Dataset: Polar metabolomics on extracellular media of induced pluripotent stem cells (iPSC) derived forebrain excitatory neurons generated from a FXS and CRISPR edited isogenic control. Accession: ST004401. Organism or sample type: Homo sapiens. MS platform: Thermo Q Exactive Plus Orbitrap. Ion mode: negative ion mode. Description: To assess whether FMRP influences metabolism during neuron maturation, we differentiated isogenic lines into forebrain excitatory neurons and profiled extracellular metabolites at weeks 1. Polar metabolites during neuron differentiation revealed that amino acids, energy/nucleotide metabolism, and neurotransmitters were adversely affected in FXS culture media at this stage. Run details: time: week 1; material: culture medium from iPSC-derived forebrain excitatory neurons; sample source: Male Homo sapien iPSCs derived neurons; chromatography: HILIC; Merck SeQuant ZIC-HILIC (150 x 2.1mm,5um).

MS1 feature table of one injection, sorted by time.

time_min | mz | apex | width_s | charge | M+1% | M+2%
6.33 | 140.045 | 9.3e4 | 50 | - | - | -
6.33 | 189.089 | 5.8e4 | 12 | - | - | -
6.33 | 100.003 | 5.6e4 | 20 | - | - | -
6.33 | 219.088 | 5.6e4 | 16 | - | - | -
6.33 | 126.030 | 4.9e4 | 7 | - | - | -
6.33 | 112.050 | 4.6e4 | 6 | - | - | -
6.33 | 194.056 | 4.5e4 | 9 | - | - | -
6.33 | 71.012 | 4.3e4 | 13 | - | - | -
6.33 | 190.081 | 3.8e4 | 13 | - | - | -
6.33 | 175.024 | 3.7e4 | 17 | - | - | -
6.33 | 99.008 | 3.5e4 | 14 | - | - | -
6.36 | 194.905 | 8.2e4 | 29 | - | - | -
6.36 | 119.043 | 5.2e4 | 27 | - | - | -
6.36 | 136.014 | 4.8e4 | 30 | - | - | -
6.36 | 144.066 | 3.4e4 | 26 | - | - | -
6.36 | 168.077 | 3.4e4 | 9 | - | - | -
6.36 | 262.908 | 3.1e4 | 7 | - | - | -
6.38 | 154.946 | 1.8e5 | 49 | - | - | -
6.38 | 162.959 | 1.2e5 | 27 | - | - | -
6.38 | 263.077 | 8.7e4 | 14 | - | - | -
6.41 | 215.068 | 7.5e4 | 23 | - | - | -
6.41 | 122.966 | 5.5e4 | 26 | - | - | -
6.41 | 156.942 | 5.4e4 | 22 | - | - | -
6.41 | 171.040 | 5.2e4 | 14 | - | - | -
6.41 | 180.957 | 4.7e4 | 10 | - | - | -
6.41 | 149.071 | 3.8e4 | 7 | - | - | -
6.41 | 241.121 | 3.5e4 | 13 | - | - | -
6.41 | 167.107 | 3.5e4 | 22 | - | - | -
6.41 | 96.968 | 3.4e4 | 10 | - | - | -
6.41 | 174.954 | 3.4e4 | 10 | - | - | -
6.41 | 178.073 | 3.2e4 | 9 | - | - | -
6.41 | 222.915 | 3.0e4 | 13 | - | - | -
6.41 | 228.932 | 6.6e4 | 20 | - | - | -
6.43 | 94.003 | 1.4e5 | 17 | - | - | -
6.43 | 117.020 | 1.4e5 | 7 | - | - | -
6.43 | 135.019 | 8.4e4 | 55 | - | - | -
6.43 | 281.108 | 6.9e4 | 15 | - | - | -
6.43 | 243.062 | 5.8e4 | 17 | - | - | -
6.43 | 123.030 | 5.5e4 | 13 | - | - | -
6.43 | 134.054 | 4.4e4 | 7 | - | - | -
6.43 | 197.057 | 4.1e4 | 20 | - | - | -
6.43 | 150.041 | 3.8e4 | 12 | - | - | -
6.43 | 269.149 | 3.7e4 | 10 | - | - | -
6.43 | 136.039 | 3.7e4 | 22 | - | - | -
6.43 | 163.070 | 3.4e4 | 6 | - | - | -
6.43 | 127.014 | 3.1e4 | 7 | - | - | -
6.43 | 107.060 | 3.1e4 | 7 | - | - | -
6.44 | 312.012 | 3.6e4 | 22 | - | - | -
6.45 | 127.075 | 4.6e4 | 12 | - | - | -
6.45 | 175.080 | 4.2e4 | 10 | - | - | -
6.45 | 124.039 | 3.7e4 | 9 | - | - | -
6.45 | 72.992 | 3.5e4 | 13 | - | - | -
6.48 | 206.046 | 6.4e4 | 42 | - | - | -
6.50 | 173.957 | 5.0e4 | 40 | - | - | -
6.50 | 122.054 | 4.9e4 | 33 | - | - | -
6.50 | 106.048 | 4.1e4 | 10 | - | - | -
6.50 | 133.991 | 3.1e4 | 10 | - | - | -
6.53 | 116.066 | 2.3e5 | 6 | - | - | -
6.53 | 255.133 | 2.2e5 | 14 | 1 | 12 | -
6.53 | 151.025 | 1.9e5 | 14 | - | - | -
6.53 | 217.072 | 1.6e5 | 17 | - | - | -
6.53 | 187.116 | 5.4e4 | 29 | - | - | -
6.53 | 187.081 | 5.1e4 | 37 | - | - | -
6.53 | 131.043 | 5.1e4 | 37 | - | - | -
6.53 | 262.029 | 4.9e4 | 13 | - | - | -
6.53 | 217.084 | 4.8e4 | 7 | - | - | -
6.53 | 192.066 | 4.5e4 | 16 | - | - | -
6.53 | 94.037 | 4.4e4 | 19 | - | - | -
6.53 | 170.081 | 3.9e4 | 10 | - | - | -
6.53 | 273.111 | 3.4e4 | 6 | - | - | -
6.53 | 214.054 | 3.4e4 | 6 | - | - | -
6.53 | 82.960 | 3.0e4 | 6 | - | - | -
6.53 | 80.010 | 2.9e4 | 7 | - | - | -
6.53 | 237.871 | 4.2e4 | 16 | - | - | -
6.53 | 230.032 | 3.1e4 | 11 | - | - | -
6.55 | 116.057 | 1.2e5 | 6 | - | - | -
6.55 | 190.039 | 4.9e4 | 9 | - | - | -
6.55 | 123.066 | 4.8e4 | 35 | - | - | -
6.55 | 232.925 | 4.7e4 | 43 | - | - | -
6.55 | 290.037 | 3.0e4 | 6 | - | - | -
6.57 | 117.020 | 1.9e5 | 10 | - | - | -
6.57 | 123.019 | 1.7e5 | 57 | - | - | -
6.57 | 162.078 | 1.6e5 | 52 | - | - | -
6.57 | 241.084 | 1.4e5 | 3 | - | - | -
6.57 | 239.105 | 1.3e5 | 23 | - | - | -
6.57 | 226.073 | 1.1e5 | 17 | - | - | -
6.57 | 223.073 | 9.7e4 | 9 | - | - | -
6.57 | 116.082 | 8.6e4 | 10 | - | - | -
6.57 | 197.083 | 7.6e4 | 40 | - | - | -
6.57 | 153.030 | 7.4e4 | 62 | - | - | -
6.57 | 257.116 | 6.9e4 | 15 | - | - | -
6.57 | 147.055 | 6.8e4 | 35 | - | - | -
6.57 | 264.101 | 6.5e4 | 14 | - | - | -
6.57 | 246.100 | 6.3e4 | 12 | - | - | -
6.57 | 189.041 | 6.3e4 | 22 | - | - | -
6.57 | 219.088 | 5.9e4 | 11 | - | - | -
6.57 | 215.104 | 5.9e4 | 7 | - | - | -
6.57 | 281.116 | 5.7e4 | 13 | - | - | -
6.57 | 92.032 | 5.7e4 | 29 | - | - | -
6.57 | 207.088 | 5.1e4 | 26 | - | - | -
